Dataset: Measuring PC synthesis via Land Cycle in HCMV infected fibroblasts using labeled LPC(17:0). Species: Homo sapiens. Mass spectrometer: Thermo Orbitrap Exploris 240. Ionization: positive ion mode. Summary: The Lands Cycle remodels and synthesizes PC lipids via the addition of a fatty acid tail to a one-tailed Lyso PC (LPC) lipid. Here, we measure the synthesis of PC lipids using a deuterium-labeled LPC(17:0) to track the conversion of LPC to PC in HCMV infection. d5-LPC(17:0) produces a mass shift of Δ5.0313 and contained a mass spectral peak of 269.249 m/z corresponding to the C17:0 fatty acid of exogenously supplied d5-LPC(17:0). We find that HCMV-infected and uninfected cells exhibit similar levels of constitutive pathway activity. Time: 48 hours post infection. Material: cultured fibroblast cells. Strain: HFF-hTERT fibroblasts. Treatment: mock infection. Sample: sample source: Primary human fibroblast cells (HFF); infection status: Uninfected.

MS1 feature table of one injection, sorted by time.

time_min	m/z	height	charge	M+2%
5.63	367.3357	1.3e5	1	-
5.63	468.3149	1.2e5	-	-
5.63	465.2498	1.2e5	-	-
5.63	327.3256	1.0e5	-	-
5.63	500.4479	9.4e4	-	-
5.63	517.2895	8.7e4	-	-
5.63	336.3260	7.5e4	-	-
5.63	511.2552	7.2e4	-	-
5.63	504.4425	5.6e4	-	-
5.63	732.5167	5.2e4	-	-
5.65	310.3103	4.5e5	1	-
5.65	537.1914	2.6e5	-	-
5.65	483.3467	1.5e5	-	-
5.65	693.6133	8.1e4	1	-
5.65	437.3237	7.2e4	-	-
5.65	735.5358	6.8e4	-	-
5.65	704.5148	5.8e4	-	-
5.65	816.6395	5.8e4	-	-
5.66	386.3628	8.6e4	-	-
5.66	835.2378	5.5e4	-	-
5.66	441.3726	5.3e4	-	-
5.68	677.5819	1.1e5	-	-
5.68	324.3259	9.6e4	-	-
5.69	368.4250	2.4e5	1	-
5.69	702.2128	1.5e5	1	40
5.69	734.5325	1.5e5	-	-
5.69	750.5271	1.1e5	1	-
5.69	681.4547	8.1e4	-	-
5.69	578.4177	7.0e4	1	-
5.70	342.3365	5.1e5	1	-
5.70	825.6764	1.2e5	1	-
5.70	458.4204	1.0e5	-	-
5.70	772.6138	7.3e4	-	-
5.70	631.4284	6.4e4	-	-
5.72	411.3080	1.9e5	1	-
5.72	402.3214	1.8e5	-	-
5.72	724.5117	1.7e5	1	-
5.72	314.3417	1.2e5	-	-
5.72	379.2990	8.0e4	-	-
5.72	455.3147	5.8e4	-	-
5.73	743.5791	1.8e5	1	-
5.73	490.4465	1.2e5	-	-
5.73	374.3436	1.0e5	-	-
5.73	401.2809	7.0e4	-	-
5.73	397.3097	6.3e4	-	-
5.73	728.5877	5.1e4	-	-
5.74	441.3549	1.8e5	1	-
5.74	394.3468	1.8e5	1	-
5.74	502.4617	1.2e5	1	-
5.74	722.5324	7.1e4	1	-
5.74	419.3729	7.0e4	-	-
5.74	406.3525	5.2e4	-	-
5.76	813.5992	1.4e5	1	-
5.76	883.7180	1.0e5	1	-
5.76	388.3422	5.2e4	-	-
5.77	474.3788	1.0e5	1	-
5.77	494.3605	7.0e4	-	-
5.77	795.5222	6.5e4	-	-
5.77	684.5614	5.9e4	-	-
5.77	311.2944	5.3e4	-	-
5.78	480.4409	8.5e4	-	-
5.78	430.3525	5.9e4	-	-
5.78	440.3020	5.5e4	-	-
5.80	307.2996	5.3e4	-	-
5.80	941.7602	5.2e4	-	-
5.81	240.2685	3.6e5	1	-
5.81	325.3100	9.0e4	-	-
5.81	379.3182	5.4e4	-	-
5.81	719.6289	5.3e4	1	-
5.83	748.5479	4.9e5	1	9
5.83	441.3337	5.9e4	-	-
5.85	699.2547	8.3e4	-	-
5.85	540.5348	6.5e4	-	-
5.85	417.2742	5.3e4	-	-
5.87	266.2841	2.2e5	-	-
5.87	386.2723	5.7e4	-	-
5.88	464.3734	4.2e5	1	-
5.88	435.3216	3.8e5	1	-
5.88	1169.7138	2.1e5	1	-
5.88	298.3103	8.4e4	-	-
5.88	758.5319	6.5e4	1	-
5.88	602.4473	5.1e4	-	-
5.89	798.5867	5.0e5	1	15
5.89	429.2400	4.7e5	1	7
5.89	490.3889	3.6e5	1	-
5.89	261.1484	1.8e5	-	-
5.89	537.1914	1.2e5	1	-
5.89	1191.6964	1.1e5	1	-
5.89	750.5997	9.7e4	1	-
5.89	746.5325	9.2e4	1	-
5.89	422.3264	5.8e4	-	-
5.89	481.2535	5.6e4	-	-
5.91	393.2974	1.5e5	-	-
5.91	736.5480	1.3e5	1	-
5.91	722.5327	1.2e5	1	-
5.91	1378.7811	1.1e5	-	-
5.91	650.4388	7.7e4	-	-
5.91	440.3582	7.1e4	-	-
5.91	436.3425	7.0e4	-	-
5.91	259.1903	6.2e4	-	-
5.91	819.5582	5.5e4	-	-
5.91	718.5304	5.1e4	-	-
5.92	401.3414	4.6e5	1	-
5.92	472.4358	2.1e5	1	-
5.92	383.3308	1.8e5	1	-
5.92	1356.8003	1.6e5	1	-
5.92	476.3943	1.4e5	-	-
5.92	423.3231	1.3e5	-	-
5.92	425.3237	1.1e5	-	-
5.92	502.4618	8.7e4	-	-
5.92	388.3593	6.9e4	-	-
5.92	504.4621	6.1e4	-	-
5.92	365.3202	5.8e4	-	-
5.94	345.3362	5.2e5	1	-
5.94	776.2313	1.9e5	1	44
5.94	757.5944	1.4e5	1	-
5.94	814.6027	7.6e4	1	-
5.94	795.6657	5.3e4	-	-
5.94	420.3682	5.1e4	-	-
5.95	571.3966	3.2e5	1	-
5.95	369.3516	1.3e5	-	-
5.95	566.4413	1.2e5	-	-
5.95	393.3147	5.1e4	-	-
5.96	1197.6835	1.9e5	1	-
5.96	546.4880	8.9e4	-	-
5.96	1201.6979	7.7e4	-	-
5.96	784.5467	5.7e4	-	-
5.96	760.6072	5.2e4	-	-
5.96	610.3362	5.2e4	-	-
5.98	312.3260	6.3e5	1	-
5.98	540.4258	3.6e5	1	-
5.98	642.2099	5.4e4	-	-
5.99	465.3549	8.6e4	-	-
5.99	416.3734	6.9e4	-	-
5.99	781.6106	5.4e4	1	-
5.99	506.4048	4.9e4	-	-
6.00	962.6762	1.6e5	1	-
6.00	884.5422	1.2e5	1	-
6.00	853.7072	9.3e4	-	-
6.02	409.3287	1.7e5	-	-
6.02	967.6315	1.6e5	1	-
6.02	369.3363	1.0e5	-	-
6.02	387.3469	9.9e4	-	-
6.02	996.6451	8.9e4	1	-
6.02	393.3338	8.7e4	-	-
6.02	889.4977	6.8e4	1	-
6.02	700.2516	6.7e4	-	-
6.02	467.2621	5.9e4	-	-
6.02	405.2998	5.1e4	-	-
6.03	254.2842	2.7e5	1	-
6.03	354.3366	9.0e4	-	-
6.03	329.2426	8.1e4	-	-
6.03	527.1879	7.6e4	-	-
6.03	647.5118	6.4e4	-	-
6.03	506.3392	5.3e4	-	-
6.05	439.4621	4.2e5	1	-
6.05	321.3151	3.3e5	1	-
6.05	372.3471	2.8e5	-	-
6.05	675.6756	2.6e5	1	-
6.05	750.5642	1.5e5	-	-
6.05	340.3208	1.4e5	-	-
6.05	490.3161	1.3e5	1	-
6.05	383.2833	1.1e5	-	-
6.05	303.3046	9.1e4	-	-
6.05	459.2005	9.1e4	-	-
6.05	1178.7155	8.0e4	-	-
6.05	391.2133	7.9e4	-	-
6.05	462.2657	7.8e4	-	-
6.05	323.2255	7.7e4	-	-
6.05	593.5978	7.0e4	-	-
6.05	621.6290	5.8e4	-	-
6.05	425.4463	5.5e4	-	-
6.05	397.4153	5.0e4	-	-
6.06	760.5480	1.3e5	1	-
6.06	824.5426	1.3e5	1	-
6.06	1156.7335	1.1e5	-	-
6.06	878.7794	7.5e4	1	-
6.06	911.7492	7.3e4	-	-
6.06	792.5743	6.3e4	1	-
6.06	807.5160	5.1e4	-	-
6.06	836.5417	5.1e4	-	-
6.07	585.4834	1.8e5	1	-
6.07	385.3465	1.8e5	-	-
6.07	425.3389	1.2e5	-	-
6.07	736.5483	1.1e5	-	-
6.07	523.2994	1.1e5	-	-
6.07	662.4749	8.1e4	1	-
6.07	367.3359	7.9e4	-	-
6.07	648.4054	6.4e4	-	-
6.07	426.3424	6.3e4	-	-
6.09	579.4018	5.1e5	1	6
6.09	640.5507	2.2e5	1	-
6.09	631.4152	1.4e5	-	-
6.09	953.7039	1.3e5	1	-
6.09	606.4491	1.3e5	1	-
6.09	772.5477	1.2e5	1	-
6.09	829.4978	1.2e5	-	-
6.09	542.4493	9.0e4	-	-
6.09	424.2175	6.1e4	-	-
6.09	851.4798	5.5e4	-	-
6.10	1167.7349	4.9e5	1	-
6.10	1189.7168	3.1e5	1	-
6.10	541.4460	1.5e5	-	-
6.10	650.4752	1.4e5	1	-
6.10	492.3894	1.3e5	1	-
6.10	427.1726	9.1e4	-	-
6.10	1103.8667	7.4e4	-	-
6.11	425.3624	4.4e5	1	-
6.11	720.5168	7.5e4	-	-
6.11	786.5635	7.2e4	1	-
6.11	1022.6612	6.9e4	1	-
6.11	798.5625	6.9e4	1	-
6.11	674.5043	6.6e4	-	-
6.11	1044.6430	6.3e4	-	-
6.13	673.5273	1.5e5	1	-
6.13	764.5428	1.2e5	1	-
6.13	791.4797	1.2e5	1	-
6.13	325.2736	1.1e5	-	-
6.13	812.5420	1.0e5	1	-
6.13	490.4101	9.4e4	1	-
6.13	747.5166	8.5e4	1	-
6.13	818.5897	5.7e4	-	-
6.13	382.1706	4.9e4	-	-
6.14	489.3127	3.3e5	-	-
6.14	769.4982	2.3e5	1	-
6.14	719.5692	2.0e5	1	-
6.14	381.3339	9.6e4	-	-
6.14	433.2501	6.5e4	-	-
6.14	359.3519	5.4e4	-	-
6.15	790.5949	3.2e5	1	-
6.15	795.6263	1.1e5	1	-
6.15	514.3868	8.9e4	-	-
6.15	371.1012	8.6e4	-	-
6.15	338.2842	8.1e4	-	-
6.15	590.4331	6.8e4	-	-
6.17	934.6388	2.1e5	1	25
6.17	518.4051	7.4e4	-	-
6.17	1010.6609	7.2e4	-	-
6.17	586.4383	5.5e4	-	-
6.18	1227.7570	3.4e5	1	27
6.18	1249.7389	3.2e5	1	33
6.18	273.0909	1.3e5	-	-
6.18	1032.6434	5.6e4	-	-
6.20	1169.7508	3.1e5	1	-
6.20	1191.7327	2.3e5	1	22
6.20	1244.7840	8.1e4	-	-
6.20	363.1566	7.7e4	-	-
6.21	838.5581	5.7e5	1	17
6.21	843.5135	4.6e5	1	20
6.21	865.4953	2.5e5	1	-
6.21	774.5637	2.3e5	1	-
6.21	850.2499	1.8e5	1	42
6.21	508.3688	1.1e5	-	-
6.21	679.5976	1.0e5	1	-
6.21	661.5278	9.2e4	1	-
6.21	757.4983	8.1e4	-	-
6.21	688.4906	7.2e4	-	-
6.21	1213.7149	6.1e4	-	-
6.21	532.4361	4.9e4	-	-
6.22	420.3189	2.4e5	-	-
6.22	341.2685	2.2e5	-	-
6.22	521.4394	1.9e5	-	-
6.22	821.5316	1.7e5	1	16
6.22	385.2738	9.6e4	-	-
6.22	226.2529	8.7e4	-	-
6.24	506.4203	1.1e5	-	-
6.24	817.4962	7.0e4	1	-
6.24	478.4100	6.8e4	1	-
6.24	773.5318	5.0e4	-	-
6.25	507.3655	3.9e5	-	-
6.25	1040.6716	2.2e5	1	25
6.25	1181.7507	1.9e5	1	-
6.25	795.5139	1.3e5	1	-
6.25	1062.6535	1.1e5	1	-
6.26	520.4360	4.9e5	-	-
6.26	441.2975	4.0e5	1	-
6.26	676.4908	3.1e5	1	8
6.26	790.5588	1.3e5	1	-
6.26	1203.7331	1.2e5	1	-
6.26	497.3816	8.5e4	-	-
6.26	1036.6764	7.9e4	1	-
6.26	803.5214	7.4e4	1	-
6.28	783.5139	4.8e5	1	12
6.28	778.5586	3.5e5	1	12
6.28	761.5320	2.1e5	1	-
6.28	805.4957	2.0e5	1	-
6.28	325.2736	1.6e5	-	-
6.28	492.3896	1.1e5	-	-
6.28	721.5851	1.1e5	1	-
6.28	743.5217	1.0e5	-	-
6.28	288.9219	8.0e4	-	-
6.28	814.5587	6.6e4	-	-
6.28	576.4833	6.5e4	-	-
6.28	779.5955	5.0e4	-	-
6.28	716.2290	5.0e4	-	-
6.28	425.3389	4.9e4	-	-
6.29	826.5584	1.8e5	1	-
6.29	717.5537	1.5e5	1	-
6.29	831.5137	1.4e5	1	-
6.29	506.4051	1.2e5	-	-
6.29	853.4953	6.8e4	1	-
6.29	566.4180	6.5e4	-	-
6.29	722.5327	5.9e4	-	-
6.29	687.5432	5.1e4	-	-
6.29	819.5142	5.0e4	1	-
6.31	268.2998	1.7e5	1	-
6.31	575.5032	1.5e5	1	-
6.31	852.5585	1.1e5	1	-
6.31	888.5582	9.7e4	1	-
6.31	879.4956	7.3e4	1	-
6.31	421.3287	6.9e4	-	-
6.31	840.5741	6.5e4	1	-
6.31	869.5292	6.0e4	-	-
6.31	581.4540	5.1e4	-	-
6.31	1251.7552	5.0e4	-	-
6.31	788.5439	5.0e4	-	-
6.32	857.5138	1.3e5	1	-
6.32	504.4258	9.4e4	-	-
6.32	893.5138	8.3e4	1	-
6.32	835.5320	7.7e4	-	-
6.32	864.5740	5.8e4	-	-
6.33	664.4910	3.3e5	1	-
6.33	876.5582	1.4e5	1	-
6.33	804.6110	1.4e5	1	-
6.33	800.5792	1.3e5	1	-
6.33	881.5143	1.1e5	1	-
6.33	544.4572	1.1e5	-	-
6.33	599.5033	8.5e4	-	-
6.33	611.5031	6.6e4	-	-
6.33	859.5325	6.5e4	-	-
6.33	342.2719	5.4e4	-	-
6.33	733.5850	5.3e4	-	-
6.33	669.5224	4.9e4	-	-
6.35	1090.6663	1.8e5	1	-
6.35	1050.6725	1.2e5	-	-
6.35	1114.6470	1.0e5	1	-
6.35	1072.6555	9.7e4	-	-
6.35	1006.6659	8.7e4	-	-
6.35	1104.6180	8.1e4	-	-
6.35	663.5435	7.4e4	-	-
6.35	1108.6286	6.9e4	-	-
6.35	1062.6325	6.3e4	-	-
6.36	771.5139	4.1e5	1	-
6.36	395.3496	2.3e5	1	-
6.36	766.5588	2.2e5	1	-
6.36	749.5320	1.9e5	1	-
6.36	1263.7544	1.2e5	1	-
6.36	1241.7727	1.1e5	1	-
6.36	1041.7029	1.1e5	-	-
6.36	1183.7663	1.0e5	1	-
6.36	433.3312	1.0e5	1	-
6.36	313.2737	7.4e4	-	-
6.36	731.5216	6.4e4	-	-
6.36	455.3134	5.1e4	-	-
6.36	523.3395	4.9e4	-	-
6.37	721.6448	2.5e5	1	18
6.37	793.4957	1.4e5	1	-
6.37	373.3677	1.3e5	-	-
6.37	816.5742	1.1e5	1	-
6.37	765.5120	7.3e4	-	-
6.37	869.5135	7.0e4	1	-
6.37	573.4918	6.4e4	-	-
6.39	697.5250	4.3e5	1	11
6.39	864.5582	8.9e4	-	-
6.39	823.5319	7.8e4	-	-
6.39	926.5736	6.5e4	-	-
6.39	488.3944	6.2e4	-	-
6.39	566.4542	6.1e4	-	-
6.39	453.3937	5.2e4	-	-
6.40	563.5032	2.2e5	1	-
6.40	840.5586	1.2e5	1	-
6.40	867.4955	5.7e4	1	-
6.41	902.5740	5.3e5	1	17
6.41	907.5292	4.2e5	1	-
6.41	625.5187	2.2e5	1	-
6.41	885.5478	2.0e5	1	-
6.41	845.5138	1.5e5	1	-
6.41	929.5110	1.4e5	1	-
6.41	809.5298	9.8e4	-	-
6.41	804.5743	7.6e4	1	-
6.43	789.5825	8.0e4	-	-
6.44	339.2893	5.7e5	1	-
6.44	775.5477	4.8e5	1	12
6.44	273.0909	2.0e5	-	-
6.44	421.3652	1.6e5	-	-
6.44	757.5374	1.4e5	1	-
6.44	578.4988	1.2e5	1	-
6.44	492.4257	1.2e5	1	-
6.44	494.4051	1.0e5	-	-
6.44	608.4649	9.4e4	-	-
6.44	399.3833	8.7e4	-	-
6.44	793.6107	7.1e4	1	-
6.44	876.6679	6.9e4	-	-
6.44	712.4887	5.1e4	-	-
6.46	819.5114	3.9e5	1	-
6.46	887.4981	8.8e4	1	-
6.46	759.5139	8.7e4	-	-
6.47	866.5740	3.7e5	1	15
6.47	871.5293	3.3e5	1	-
6.47	589.5189	2.9e5	1	-
